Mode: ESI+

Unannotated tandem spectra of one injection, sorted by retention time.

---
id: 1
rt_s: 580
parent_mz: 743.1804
mass_to_charge: [741.5248, 741.1633, 740.8278, 740.5058, 740.1567, 687.4712, 687.1318, 686.7996, 117.0897, 115.0760]
height: [48.7, 36.2, 41.6, 79.2, 100.0, 86.7, 71.5, 90.2, 37.7, 39.8]

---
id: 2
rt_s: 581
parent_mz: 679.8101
mass_to_charge: [677.4496, 677.1225, 676.7853, 496.3292, 467.3115, 247.8277, 175.1329, 117.0912, 115.0751, 99.0808]
height: [57.9, 100.0, 95.1, 45.7, 42.7, 47.4, 62.9, 94.1, 51.1, 51.3]

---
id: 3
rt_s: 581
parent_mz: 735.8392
mass_to_charge: [735.8333, 732.5003, 732.1703, 731.8289, 716.4861, 467.3027, 244.1602, 233.1708, 117.0909, 108.0859]
height: [100.0, 10.3, 16.8, 9.2, 10.4, 6.8, 5.4, 9.3, 5.3, 6.7]

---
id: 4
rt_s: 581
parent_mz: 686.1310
mass_to_charge: [686.1277, 683.4706, 683.1270, 682.7976, 682.4667, 389.2544, 215.1511, 175.1335, 117.0897, 99.0788]
height: [100.0, 16.7, 30.1, 41.5, 29.2, 15.3, 13.8, 16.4, 14.0, 15.3]

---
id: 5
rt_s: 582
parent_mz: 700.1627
mass_to_charge: [700.1585, 698.4989, 697.4875, 697.1373, 696.9648, 696.8235, 563.3780, 175.1349, 166.1245, 117.0894]
height: [50.4, 34.4, 100.0, 56.6, 33.3, 34.2, 32.3, 33.7, 36.0, 75.9]

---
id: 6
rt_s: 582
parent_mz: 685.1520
mass_to_charge: [683.1324, 682.8017, 682.4658, 682.1310, 679.4595, 233.1761, 175.1342, 166.1268, 117.0896, 99.0796]
height: [31.3, 39.9, 100.0, 69.8, 19.7, 18.1, 15.1, 17.1, 26.0, 19.9]

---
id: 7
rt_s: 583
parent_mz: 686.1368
mass_to_charge: [686.1312, 682.7999, 682.4651, 621.4120, 563.3705, 447.2929, 233.1737, 215.1497, 186.1221, 117.0913]
height: [100.0, 15.6, 30.6, 11.7, 11.1, 14.5, 12.9, 13.9, 11.1, 11.6]

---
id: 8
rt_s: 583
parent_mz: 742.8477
mass_to_charge: [740.8287, 740.4929, 740.1633, 687.8041, 687.4731, 687.1368, 686.7994, 686.4704, 267.1755, 117.0917]
height: [17.1, 49.0, 20.1, 36.5, 37.7, 100.0, 40.4, 44.0, 16.3, 30.9]

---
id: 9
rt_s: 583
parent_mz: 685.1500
mass_to_charge: [683.1199, 682.7982, 682.4634, 682.1902, 682.1278, 679.4514, 505.3354, 175.1306, 108.0846, 99.0794]
height: [29.3, 59.4, 100.0, 22.8, 48.7, 21.2, 23.2, 22.4, 24.0, 24.4]

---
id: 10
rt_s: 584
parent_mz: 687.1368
mass_to_charge: [687.1357, 685.4647, 679.4564, 233.1732, 215.1481, 186.1237, 175.1316, 117.0916, 108.0855, 99.0792]
height: [100.0, 2.1, 1.8, 2.5, 1.9, 3.0, 2.0, 2.1, 2.3, 2.2]

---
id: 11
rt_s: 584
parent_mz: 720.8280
mass_to_charge: [720.8230, 718.9805, 718.4864, 717.8323, 717.4885, 717.1567, 716.8239, 667.8213, 667.7891, 667.4541]
height: [100.0, 10.6, 12.2, 13.0, 62.9, 97.7, 48.2, 11.2, 11.5, 14.6]

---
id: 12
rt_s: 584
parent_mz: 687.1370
mass_to_charge: [687.1363, 685.4538, 685.1419, 244.1657, 215.1462, 195.1491, 175.1319, 117.0892, 108.0856, 99.0807]
height: [100.0, 3.1, 1.6, 1.7, 1.5, 1.5, 2.4, 3.0, 2.4, 2.1]

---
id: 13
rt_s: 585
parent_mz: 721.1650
mass_to_charge: [721.1555, 719.5010, 718.4997, 717.8233, 717.4958, 717.1531, 702.1417, 701.4681, 667.7902, 117.0888]
height: [100.0, 13.3, 13.6, 9.5, 14.0, 16.6, 9.5, 10.4, 11.0, 10.1]

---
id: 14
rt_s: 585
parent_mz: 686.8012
mass_to_charge: [686.8016, 685.1523, 563.3769, 233.1762, 175.1319, 166.1266, 137.1048, 117.0905, 108.0858, 99.0805]
height: [100.0, 1.5, 1.5, 2.5, 2.3, 2.3, 1.6, 2.9, 1.7, 1.9]

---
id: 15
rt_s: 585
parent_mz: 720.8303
mass_to_charge: [720.8223, 718.9963, 718.7252, 717.4930, 717.1530, 716.8222, 389.2531, 215.1486, 166.1292, 117.0929]
height: [100.0, 5.2, 5.2, 20.8, 36.8, 21.2, 5.0, 5.2, 5.2, 7.9]

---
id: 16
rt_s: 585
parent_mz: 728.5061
mass_to_charge: [726.5012, 725.8245, 725.4880, 525.3531, 496.3258, 286.8563, 233.1755, 117.0883, 115.0768, 99.0815]
height: [60.2, 94.4, 100.0, 48.6, 44.6, 47.8, 59.0, 71.7, 45.0, 55.0]

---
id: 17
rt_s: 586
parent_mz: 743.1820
mass_to_charge: [741.5000, 741.1602, 740.8327, 740.4937, 740.1616, 687.8127, 687.4706, 687.1406, 686.8002, 447.2957]
height: [31.6, 19.0, 23.6, 26.4, 28.1, 17.9, 61.3, 72.8, 100.0, 19.6]

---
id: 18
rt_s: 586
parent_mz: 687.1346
mass_to_charge: [687.1361, 685.4524, 685.1443, 325.2177, 267.1780, 215.1485, 186.1234, 175.1315, 117.0885, 108.0849]
height: [100.0, 2.3, 2.1, 1.4, 1.3, 1.1, 1.1, 1.4, 2.1, 1.1]

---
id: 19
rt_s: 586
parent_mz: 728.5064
mass_to_charge: [726.4858, 726.1493, 725.4883, 679.4565, 511.3319, 467.3107, 453.2936, 424.2769, 186.1202, 117.0906]
height: [100.0, 78.6, 74.7, 75.1, 49.8, 69.1, 68.3, 49.8, 55.4, 72.1]

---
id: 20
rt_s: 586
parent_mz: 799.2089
mass_to_charge: [799.2084, 797.5522, 797.2216, 796.2227, 795.5439, 795.2045, 794.8863, 750.5153, 740.4945, 209.1251]
height: [100.0, 12.4, 8.5, 6.6, 16.7, 25.1, 7.5, 12.9, 8.8, 6.2]

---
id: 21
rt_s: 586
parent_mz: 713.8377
mass_to_charge: [711.8151, 711.4803, 711.1427, 710.8063, 687.4689, 281.8565, 243.1550, 215.1464, 175.1333, 117.0899]
height: [31.0, 81.7, 100.0, 62.5, 30.5, 24.8, 25.0, 29.5, 25.0, 36.0]

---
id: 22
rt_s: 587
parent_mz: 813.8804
mass_to_charge: [813.8834, 812.2382, 811.8940, 811.5728, 809.8766, 764.8445, 760.5196, 737.4868, 735.5015, 233.1784]
height: [100.0, 13.0, 7.0, 6.4, 7.0, 5.0, 5.8, 6.2, 6.6, 7.2]

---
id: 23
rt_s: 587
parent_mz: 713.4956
mass_to_charge: [711.8147, 711.4779, 711.1440, 710.8069, 687.4775, 281.8501, 186.1210, 175.1346, 117.0893, 101.0949]
height: [45.1, 100.0, 68.3, 74.2, 28.8, 33.2, 32.1, 22.8, 45.9, 27.6]

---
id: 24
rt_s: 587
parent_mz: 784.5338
mass_to_charge: [784.5340, 782.5341, 782.2139, 781.5420, 780.8641, 780.5326, 780.1951, 735.8387, 117.0912, 108.0850]
height: [100.0, 11.0, 9.5, 12.4, 40.5, 52.5, 18.1, 21.8, 14.2, 11.0]

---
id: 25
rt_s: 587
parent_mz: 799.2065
mass_to_charge: [799.2085, 797.5516, 797.2166, 795.5405, 795.2048, 794.8641, 750.1766, 745.1664, 687.1552, 186.1246]
height: [100.0, 15.8, 5.7, 14.3, 6.1, 6.8, 7.5, 5.8, 4.0, 4.3]

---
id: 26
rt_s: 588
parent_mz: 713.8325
mass_to_charge: [711.4802, 711.1464, 710.8096, 687.4747, 438.2947, 233.1743, 186.1229, 175.1319, 117.0902, 115.0743]
height: [100.0, 86.5, 63.6, 30.2, 31.6, 33.7, 30.3, 59.9, 35.9, 27.7]

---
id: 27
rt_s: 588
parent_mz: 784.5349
mass_to_charge: [784.5323, 782.8855, 782.5447, 780.8654, 780.5247, 780.1980, 765.5199, 765.1752, 735.8290, 117.0933]
height: [100.0, 11.1, 8.7, 28.5, 31.3, 11.9, 9.4, 6.8, 9.4, 6.5]

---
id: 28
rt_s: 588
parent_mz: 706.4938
mass_to_charge: [704.8109, 703.1505, 702.8115, 702.4776, 687.8081, 687.4767, 687.1328, 686.8009, 233.1723, 99.0794]
height: [22.7, 55.4, 100.0, 39.4, 21.4, 48.9, 52.3, 39.9, 27.5, 24.8]

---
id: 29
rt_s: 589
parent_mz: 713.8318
mass_to_charge: [712.1444, 711.8091, 711.4780, 711.1442, 710.8096, 438.2879, 431.2832, 244.1636, 117.0901, 115.0764]
height: [50.9, 61.7, 100.0, 91.4, 97.1, 48.0, 36.0, 35.8, 40.4, 36.6]

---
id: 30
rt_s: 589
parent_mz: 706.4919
mass_to_charge: [706.4846, 703.1509, 702.8165, 702.4781, 687.4694, 687.1357, 686.8091, 233.1737, 117.0943, 99.0778]
height: [100.0, 43.6, 79.6, 41.8, 24.9, 34.1, 47.6, 13.5, 24.6, 20.4]

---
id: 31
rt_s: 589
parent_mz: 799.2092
mass_to_charge: [799.2100, 797.5562, 797.0447, 795.5396, 795.2021, 794.5275, 744.8271, 157.1289, 115.0738, 99.0811]
height: [100.0, 7.4, 4.4, 9.8, 12.6, 4.8, 3.5, 3.2, 3.9, 4.0]

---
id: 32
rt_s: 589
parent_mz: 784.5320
mass_to_charge: [784.5273, 782.8766, 782.5376, 781.1913, 780.8668, 780.5220, 765.1926, 431.2717, 273.1926, 115.0733]
height: [100.0, 6.6, 7.0, 12.5, 12.9, 22.2, 6.4, 5.6, 5.9, 5.6]

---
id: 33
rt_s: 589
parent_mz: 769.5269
mass_to_charge: [769.5183, 767.5043, 766.5196, 766.1915, 765.8602, 765.5179, 765.1889, 750.5104, 716.1615, 302.2074]
height: [100.0, 10.8, 9.7, 46.3, 68.7, 95.4, 14.2, 14.4, 10.7, 9.4]

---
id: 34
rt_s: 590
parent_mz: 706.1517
mass_to_charge: [706.1479, 703.1462, 702.8160, 702.4798, 702.1470, 687.1368, 686.7989, 233.1740, 117.0910, 99.0795]
height: [100.0, 23.0, 54.7, 92.6, 45.4, 19.6, 17.4, 13.5, 17.0, 11.4]

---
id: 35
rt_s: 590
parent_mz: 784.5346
mass_to_charge: [784.5325, 782.8882, 782.5569, 781.5495, 781.1858, 780.5337, 780.1922, 730.8241, 233.1711, 175.1320]
height: [100.0, 6.0, 8.3, 5.4, 4.7, 11.6, 9.1, 6.2, 4.9, 6.5]

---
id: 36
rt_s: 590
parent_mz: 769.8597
mass_to_charge: [769.8557, 768.2033, 767.8687, 766.5198, 766.1856, 765.8533, 765.5284, 750.1683, 716.4901, 677.4081]
height: [100.0, 10.1, 5.0, 13.4, 27.4, 37.6, 12.5, 10.0, 5.4, 5.1]

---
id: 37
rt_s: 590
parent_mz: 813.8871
mass_to_charge: [813.8853, 812.2196, 812.0810, 811.8878, 811.5566, 765.1920, 755.1840, 754.8503, 217.1062, 115.0759]
height: [100.0, 5.5, 3.9, 7.4, 4.2, 4.7, 5.5, 6.4, 4.8, 5.7]

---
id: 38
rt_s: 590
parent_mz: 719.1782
mass_to_charge: [717.4967, 717.1567, 716.8190, 716.4871, 716.1505, 447.2954, 389.2485, 157.1230, 137.1028, 117.0897]
height: [26.7, 32.3, 91.4, 94.3, 100.0, 22.3, 22.9, 24.2, 21.2, 22.7]

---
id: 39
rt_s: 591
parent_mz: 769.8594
mass_to_charge: [769.8574, 768.1933, 766.5215, 766.1960, 765.8607, 765.5270, 750.1837, 716.1544, 233.1704, 175.1311]
height: [100.0, 8.3, 11.7, 18.4, 30.5, 5.8, 6.6, 6.1, 7.4, 7.6]

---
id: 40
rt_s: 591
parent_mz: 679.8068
mass_to_charge: [677.4600, 467.3081, 438.2867, 409.2682, 389.2507, 267.1780, 247.8297, 157.1214, 117.0914, 99.0788]
height: [58.0, 50.7, 97.8, 47.3, 65.1, 74.9, 100.0, 49.1, 43.8, 50.7]

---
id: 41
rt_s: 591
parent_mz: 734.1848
mass_to_charge: [734.1774, 731.5134, 731.4303, 731.1628, 730.8247, 730.4860, 730.1487, 175.1352, 117.0900, 99.0803]
height: [50.4, 42.1, 18.9, 57.3, 100.0, 99.8, 34.4, 19.5, 29.1, 24.8]

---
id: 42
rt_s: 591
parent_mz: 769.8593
mass_to_charge: [769.8569, 768.2108, 768.0151, 767.5193, 766.1915, 765.8512, 765.5199, 721.1556, 175.1333, 101.0945]
height: [100.0, 5.5, 5.5, 11.8, 14.5, 19.8, 4.7, 4.8, 4.8, 4.7]

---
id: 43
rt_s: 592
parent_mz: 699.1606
mass_to_charge: [697.4917, 697.1443, 696.8044, 696.7122, 696.4666, 696.1309, 466.2990, 175.1312, 117.0918, 87.0447]
height: [28.3, 31.9, 36.1, 17.0, 100.0, 63.4, 18.3, 16.1, 17.4, 17.0]

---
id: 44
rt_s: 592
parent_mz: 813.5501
mass_to_charge: [813.5527, 811.9066, 809.8880, 809.5435, 765.1891, 759.8467, 750.5063, 735.5104, 721.1573, 117.0894]
height: [100.0, 5.8, 9.2, 6.6, 5.7, 6.7, 5.3, 5.6, 5.3, 5.0]

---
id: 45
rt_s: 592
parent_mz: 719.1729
mass_to_charge: [719.1719, 717.4821, 717.1713, 716.8154, 716.4879, 716.1494, 549.3632, 447.2936, 244.1682, 117.0899]
height: [22.7, 27.2, 23.9, 60.6, 100.0, 91.6, 22.5, 39.1, 22.3, 54.6]

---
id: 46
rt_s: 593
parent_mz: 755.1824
mass_to_charge: [755.1790, 753.1904, 751.8434, 751.5147, 751.1844, 750.8458, 735.8325, 735.4980, 701.4700, 175.1319]
height: [100.0, 11.1, 34.2, 49.5, 50.7, 21.5, 15.6, 15.6, 13.9, 11.3]

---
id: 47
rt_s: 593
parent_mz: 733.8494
mass_to_charge: [733.8516, 731.8437, 731.1559, 730.8256, 730.4946, 730.1525, 468.3096, 233.1763, 175.1331, 99.0806]
height: [22.9, 22.9, 29.8, 100.0, 71.1, 50.2, 21.8, 28.7, 23.8, 30.9]

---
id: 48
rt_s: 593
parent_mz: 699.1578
mass_to_charge: [697.4814, 697.1354, 696.7976, 696.4654, 696.1313, 305.1964, 267.1750, 247.8306, 175.1337, 117.0906]
height: [34.3, 36.8, 56.4, 100.0, 65.2, 22.3, 23.6, 21.5, 25.8, 33.4]

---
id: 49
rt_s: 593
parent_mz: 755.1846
mass_to_charge: [755.1794, 753.5215, 753.1854, 751.8457, 751.5081, 751.1772, 736.1667, 735.8321, 735.4948, 701.8093]
height: [100.0, 8.4, 9.6, 9.5, 25.7, 30.8, 13.0, 12.0, 12.9, 11.5]

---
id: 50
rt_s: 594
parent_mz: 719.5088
mass_to_charge: [719.4988, 717.5067, 716.8202, 716.4842, 716.1550, 505.3403, 496.3298, 389.2478, 175.1337, 108.0860]
height: [62.1, 51.1, 56.6, 97.8, 100.0, 34.7, 36.9, 35.4, 35.8, 33.6]

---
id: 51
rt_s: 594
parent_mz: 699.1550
mass_to_charge: [697.4779, 697.1322, 696.8053, 696.4651, 696.1343, 409.2659, 408.2640, 380.2450, 175.1335, 117.0912]
height: [31.2, 48.2, 50.2, 100.0, 46.0, 31.7, 24.2, 24.0, 31.8, 43.8]

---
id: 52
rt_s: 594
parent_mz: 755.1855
mass_to_charge: [755.1799, 753.5432, 751.8481, 751.5085, 751.1710, 736.1693, 735.8324, 706.1427, 208.1348, 117.0896]
height: [100.0, 5.1, 9.1, 23.9, 12.5, 5.6, 11.2, 5.2, 4.7, 5.8]

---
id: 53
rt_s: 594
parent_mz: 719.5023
mass_to_charge: [719.4971, 717.9794, 717.1506, 716.8244, 716.4830, 716.1519, 679.4591, 547.3568, 505.3347, 117.0904]
height: [85.5, 47.8, 50.4, 51.3, 100.0, 100.0, 57.5, 43.0, 41.2, 46.0]

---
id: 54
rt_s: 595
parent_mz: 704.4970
mass_to_charge: [704.5009, 702.8118, 702.4857, 702.1438, 701.8110, 701.4774, 505.3410, 175.1322, 166.1270, 117.0919]
height: [9.8, 10.7, 15.7, 49.6, 100.0, 87.6, 9.8, 11.2, 12.5, 11.5]

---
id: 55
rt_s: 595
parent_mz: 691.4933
mass_to_charge: [689.7029, 689.2131, 688.4803, 688.1411, 687.8040, 687.4673, 253.8452, 175.1295, 117.0904, 115.0745]
height: [9.5, 9.6, 22.7, 54.2, 100.0, 26.3, 6.5, 7.3, 9.8, 8.4]

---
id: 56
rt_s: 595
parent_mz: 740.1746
mass_to_charge: [740.1694, 737.4965, 737.1627, 736.8349, 736.5013, 736.1680, 721.1573, 720.8225, 687.1431, 686.8007]
height: [40.8, 11.0, 16.1, 59.8, 100.0, 91.0, 16.3, 20.5, 21.2, 25.8]

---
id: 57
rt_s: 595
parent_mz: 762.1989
mass_to_charge: [760.5140, 759.8378, 759.5067, 736.1696, 707.1564, 706.8189, 706.4822, 706.1522, 687.1312, 446.2823]
height: [35.0, 48.2, 43.9, 38.0, 46.4, 80.9, 100.0, 77.9, 19.7, 26.7]

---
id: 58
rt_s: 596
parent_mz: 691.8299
mass_to_charge: [689.4835, 689.4495, 688.4863, 688.1408, 687.8028, 621.4206, 206.1377, 166.1254, 117.0904, 108.0845]
height: [24.5, 26.0, 27.3, 100.0, 55.4, 14.1, 15.4, 15.8, 33.5, 16.8]

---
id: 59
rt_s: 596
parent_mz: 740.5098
mass_to_charge: [740.5076, 737.1688, 736.8416, 736.5045, 735.8378, 721.1607, 720.8208, 687.4810, 687.1354, 686.8007]
height: [100.0, 35.0, 51.8, 72.0, 15.4, 22.9, 25.7, 28.0, 38.2, 19.4]

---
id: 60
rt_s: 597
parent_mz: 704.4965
mass_to_charge: [704.4973, 702.4814, 702.1472, 701.8069, 701.4771, 389.2524, 233.1732, 175.1344, 117.0899, 108.0840]
height: [27.7, 47.1, 68.9, 74.7, 100.0, 20.2, 22.6, 39.1, 25.8, 24.8]

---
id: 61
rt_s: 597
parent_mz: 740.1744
mass_to_charge: [740.1677, 737.5039, 736.8380, 736.5060, 736.1721, 721.4992, 721.1584, 720.8205, 687.1376, 686.7985]
height: [92.0, 11.4, 72.8, 100.0, 72.3, 17.1, 12.3, 10.7, 18.1, 36.1]

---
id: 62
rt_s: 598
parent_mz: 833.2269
mass_to_charge: [833.2272, 831.5946, 831.5594, 829.5710, 829.2306, 828.8943, 764.5052, 755.5112, 706.1417, 173.0784]
height: [100.0, 21.2, 18.4, 14.9, 22.4, 26.3, 8.8, 14.2, 8.7, 16.0]

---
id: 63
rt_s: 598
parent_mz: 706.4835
mass_to_charge: [706.4832, 704.8317, 704.5038, 703.4888, 679.4622, 286.8615, 273.1840, 233.1758, 166.1274, 117.0907]
height: [100.0, 2.6, 3.1, 1.1, 1.1, 1.2, 1.0, 1.2, 1.1, 1.4]

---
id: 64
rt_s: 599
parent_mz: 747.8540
mass_to_charge: [745.8409, 745.4994, 745.1682, 744.8309, 744.4922, 518.3383, 438.2908, 389.2487, 301.1998, 117.0916]
height: [57.0, 94.2, 57.0, 100.0, 34.1, 42.2, 57.4, 33.3, 33.3, 42.2]

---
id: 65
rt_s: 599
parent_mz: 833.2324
mass_to_charge: [833.2299, 831.5692, 831.2468, 830.0925, 829.9193, 829.2239, 828.8904, 784.5402, 721.8262, 173.0754]
height: [100.0, 7.0, 7.2, 6.0, 6.1, 11.5, 7.9, 6.0, 5.4, 12.3]

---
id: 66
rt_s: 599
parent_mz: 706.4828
mass_to_charge: [706.4839, 704.8293, 704.5063, 703.7173, 679.4572, 505.3300, 447.2921, 438.2871, 175.1318, 117.0902]
height: [100.0, 2.1, 2.6, 1.0, 1.2, 1.1, 1.7, 1.3, 1.0, 1.5]

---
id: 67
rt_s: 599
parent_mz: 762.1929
mass_to_charge: [760.5114, 760.1874, 759.8558, 759.5118, 759.1917, 707.4884, 707.1501, 706.8200, 706.4795, 706.1486]
height: [26.3, 19.0, 22.2, 37.7, 16.6, 16.8, 58.4, 76.4, 80.0, 100.0]

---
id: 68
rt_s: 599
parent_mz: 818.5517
mass_to_charge: [818.5557, 816.5701, 814.8851, 814.5448, 799.5370, 799.2117, 798.8768, 769.8511, 706.8217, 706.1501]
height: [100.0, 17.4, 20.9, 35.8, 12.6, 12.1, 17.1, 11.7, 17.1, 12.3]

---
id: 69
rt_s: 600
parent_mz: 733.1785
mass_to_charge: [731.4904, 731.1627, 730.8250, 730.4906, 730.1556, 707.1611, 706.8206, 706.1472, 215.1451, 157.1241]
height: [40.6, 41.5, 77.5, 73.5, 100.0, 29.7, 39.0, 30.5, 26.2, 32.3]

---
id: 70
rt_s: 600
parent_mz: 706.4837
mass_to_charge: [706.4828, 704.8278, 704.5060, 703.4885, 438.2881, 389.2512, 267.1760, 186.1232, 117.0910, 81.0300]
height: [100.0, 1.7, 1.9, 1.1, 1.2, 1.2, 1.1, 1.2, 1.3, 1.1]

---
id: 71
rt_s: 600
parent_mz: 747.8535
mass_to_charge: [745.8325, 745.4995, 745.1609, 744.8463, 721.1448, 706.4830, 482.3141, 460.2948, 447.2907, 438.2869]
height: [100.0, 52.2, 63.5, 58.1, 42.8, 40.4, 43.8, 39.9, 56.2, 39.9]

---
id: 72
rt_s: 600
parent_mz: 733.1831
mass_to_charge: [731.4906, 731.1592, 730.8274, 730.4871, 730.1473, 729.4926, 706.8164, 371.2444, 175.1347, 117.0876]
height: [21.3, 38.2, 100.0, 65.1, 53.7, 19.3, 43.4, 20.8, 23.9, 18.0]

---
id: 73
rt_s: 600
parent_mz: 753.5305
mass_to_charge: [753.5217, 751.5119, 751.1799, 750.8445, 750.5068, 750.1747, 749.8373, 737.5129, 735.8406, 735.4969]
height: [15.3, 29.1, 14.1, 50.5, 100.0, 79.7, 25.2, 13.0, 15.1, 15.9]

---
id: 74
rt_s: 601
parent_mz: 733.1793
mass_to_charge: [731.1566, 730.8281, 730.4931, 730.1519, 707.1481, 706.8065, 496.3141, 466.2970, 306.2087, 175.1327]
height: [51.3, 52.6, 100.0, 59.9, 61.2, 33.5, 28.6, 38.2, 29.0, 45.1]

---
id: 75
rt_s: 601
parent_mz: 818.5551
mass_to_charge: [818.5543, 816.8915, 816.5610, 816.0553, 815.5458, 814.8817, 814.5449, 814.2225, 721.1544, 706.4813]
height: [100.0, 8.9, 8.5, 9.6, 6.6, 14.4, 7.1, 18.2, 6.9, 8.2]

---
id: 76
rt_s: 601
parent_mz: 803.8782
mass_to_charge: [803.8825, 802.2350, 800.5484, 800.2083, 800.0551, 799.8784, 799.5499, 750.8502, 706.8245, 117.0917]
height: [100.0, 9.8, 10.3, 22.5, 10.5, 30.7, 24.0, 7.1, 12.7, 6.9]

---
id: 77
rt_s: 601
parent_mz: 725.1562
mass_to_charge: [725.1595, 722.4904, 722.1630, 721.8297, 721.4905, 721.1567, 687.4406, 686.4407, 685.4364, 663.4560]
height: [15.3, 9.6, 30.2, 66.2, 100.0, 49.1, 7.5, 35.0, 93.9, 8.5]

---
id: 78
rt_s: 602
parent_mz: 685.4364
mass_to_charge: [685.4368, 683.7887, 682.7832, 682.4864, 682.4584, 682.1261, 681.7966, 641.6772, 233.1767, 175.1329]
height: [100.0, 0.9, 0.8, 1.1, 1.1, 0.8, 1.1, 0.9, 0.8, 1.0]

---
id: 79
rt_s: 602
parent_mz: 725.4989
mass_to_charge: [725.4947, 722.1603, 721.8262, 721.4941, 706.1464, 687.4484, 686.4385, 685.4341, 663.4551, 495.2675]
height: [20.6, 19.8, 42.0, 33.5, 7.5, 12.4, 49.9, 100.0, 12.2, 7.5]

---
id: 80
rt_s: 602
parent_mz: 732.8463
mass_to_charge: [731.1555, 730.8224, 730.4922, 730.1515, 729.8191, 706.8246, 706.4849, 706.1479, 688.4320, 409.2634]
height: [46.9, 60.0, 100.0, 56.9, 33.4, 29.7, 92.4, 48.6, 31.7, 42.7]

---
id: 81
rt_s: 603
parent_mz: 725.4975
mass_to_charge: [725.4935, 722.1620, 721.8271, 721.4912, 687.4381, 686.4381, 685.4365, 664.4588, 663.4516, 495.2657]
height: [22.5, 24.0, 30.7, 18.6, 7.5, 35.7, 100.0, 7.5, 12.4, 6.2]

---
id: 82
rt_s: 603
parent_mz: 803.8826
mass_to_charge: [803.8824, 801.8900, 800.5384, 800.2107, 799.8770, 799.5517, 784.5245, 784.1974, 755.1818, 563.3709]
height: [100.0, 9.4, 12.9, 17.6, 32.8, 8.4, 6.6, 6.4, 9.0, 6.6]

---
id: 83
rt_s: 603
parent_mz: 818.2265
mass_to_charge: [818.2194, 816.5806, 815.0779, 814.8811, 814.5446, 814.2275, 769.5187, 764.5223, 685.4347, 482.3160]
height: [100.0, 13.0, 7.4, 12.0, 16.8, 11.7, 7.3, 8.1, 9.4, 8.0]

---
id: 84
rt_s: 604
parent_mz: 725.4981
mass_to_charge: [725.4927, 722.4991, 722.1616, 721.8271, 721.4950, 687.4438, 686.4404, 685.4341, 664.4598, 663.4564]
height: [50.4, 9.5, 20.8, 37.6, 32.1, 8.5, 46.1, 100.0, 7.3, 18.6]

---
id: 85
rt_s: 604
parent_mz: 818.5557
mass_to_charge: [818.5560, 816.9515, 816.9053, 816.5767, 816.2360, 814.5573, 769.8575, 769.5296, 533.3481, 99.0842]
height: [100.0, 4.8, 6.0, 5.3, 5.3, 5.5, 6.3, 5.9, 4.7, 4.8]

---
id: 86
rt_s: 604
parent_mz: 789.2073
mass_to_charge: [789.2021, 787.2125, 786.2046, 785.8719, 785.5407, 785.1962, 784.8644, 769.8579, 769.5236, 124.0861]
height: [100.0, 18.0, 11.4, 17.7, 64.0, 53.9, 24.2, 17.2, 19.9, 40.7]

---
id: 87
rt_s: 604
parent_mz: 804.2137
mass_to_charge: [804.2125, 802.5676, 802.2295, 801.5645, 800.5536, 800.2198, 799.8910, 784.2189, 755.5162, 735.4750]
height: [100.0, 11.4, 16.9, 10.2, 8.3, 11.8, 14.1, 6.9, 7.8, 7.9]

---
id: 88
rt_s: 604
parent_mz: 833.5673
mass_to_charge: [833.5662, 831.9220, 830.5508, 829.8996, 813.8729, 784.1934, 774.1981, 755.1810, 706.8177, 173.0782]
height: [100.0, 10.5, 6.8, 6.9, 7.7, 8.3, 7.8, 8.9, 7.3, 80.2]

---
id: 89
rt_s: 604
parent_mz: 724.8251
mass_to_charge: [724.8218, 722.4920, 722.1637, 721.8279, 721.4931, 721.1599, 720.8255, 706.1576, 686.4409, 685.4360]
height: [20.7, 7.1, 14.0, 33.9, 77.3, 100.0, 24.2, 6.9, 28.5, 70.6]

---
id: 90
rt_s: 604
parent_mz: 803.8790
mass_to_charge: [803.8799, 802.2383, 800.5518, 799.8887, 799.5000, 755.5098, 755.1868, 754.8472, 706.4756, 305.8761]
height: [100.0, 10.3, 6.8, 12.1, 5.4, 4.2, 6.1, 12.7, 6.6, 4.3]

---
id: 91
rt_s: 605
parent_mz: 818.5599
mass_to_charge: [818.5569, 816.8948, 816.5587, 814.5530, 769.5101, 764.5027, 764.1783, 740.5010, 706.4937, 685.4371]
height: [100.0, 8.1, 10.5, 6.7, 4.6, 6.0, 5.2, 4.9, 5.0, 5.1]

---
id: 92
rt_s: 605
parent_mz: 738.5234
mass_to_charge: [738.5161, 736.8389, 736.4964, 736.1663, 735.8320, 735.5009, 445.2794, 305.8626, 117.0885, 99.0826]
height: [31.1, 35.5, 42.1, 61.7, 94.4, 100.0, 15.0, 13.6, 20.0, 14.6]

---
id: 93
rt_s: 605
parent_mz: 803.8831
mass_to_charge: [803.8801, 802.2346, 800.5288, 800.2089, 800.0767, 799.8718, 799.5485, 755.1910, 740.5158, 439.2715]
height: [100.0, 7.4, 5.2, 11.1, 5.8, 9.3, 6.6, 8.6, 5.3, 4.9]

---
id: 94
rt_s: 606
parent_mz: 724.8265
mass_to_charge: [724.8251, 722.1595, 721.8317, 721.4908, 721.1577, 720.8256, 706.1467, 687.4468, 686.4371, 685.4360]
height: [35.0, 17.8, 37.5, 81.1, 78.5, 15.2, 10.3, 10.7, 43.9, 100.0]

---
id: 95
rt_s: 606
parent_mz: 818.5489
mass_to_charge: [818.5547, 816.9020, 816.0572, 815.5528, 814.8773, 770.1741, 706.4817, 686.4308, 685.4256, 583.3882]
height: [100.0, 11.1, 3.4, 3.8, 4.0, 4.0, 6.7, 3.5, 3.7, 3.2]

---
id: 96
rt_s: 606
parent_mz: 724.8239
mass_to_charge: [724.8255, 721.8257, 721.4921, 721.1600, 720.8214, 687.4439, 686.4401, 685.4351, 663.4512, 551.3303]
height: [32.7, 29.0, 78.3, 63.4, 22.1, 9.8, 34.3, 100.0, 11.5, 7.5]

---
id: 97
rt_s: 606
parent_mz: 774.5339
mass_to_charge: [774.5295, 771.5276, 771.0563, 770.8600, 770.5228, 770.1931, 755.5187, 754.8463, 721.1589, 720.8229]
height: [81.0, 11.6, 12.2, 31.4, 100.0, 18.3, 13.8, 13.7, 17.9, 13.8]

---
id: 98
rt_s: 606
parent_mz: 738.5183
mass_to_charge: [738.5203, 736.4916, 736.1661, 735.8297, 735.4993, 734.8185, 215.1514, 118.0900, 117.0897, 115.0734]
height: [32.1, 44.0, 100.0, 90.1, 92.5, 33.8, 36.7, 20.3, 31.4, 22.5]

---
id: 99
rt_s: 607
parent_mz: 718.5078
mass_to_charge: [716.4747, 716.1451, 715.8215, 715.4773, 663.4550, 563.3719, 496.3210, 467.3003, 466.3021, 247.8294]
height: [100.0, 94.5, 88.5, 88.1, 45.1, 35.3, 32.3, 33.6, 36.2, 48.1]

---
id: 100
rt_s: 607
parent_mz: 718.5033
mass_to_charge: [716.4858, 716.1484, 715.8120, 715.4805, 438.2830, 305.8673, 267.1792, 247.1604, 233.1735, 115.0757]
height: [28.0, 67.4, 100.0, 84.9, 20.6, 18.0, 26.6, 24.8, 16.6, 19.3]
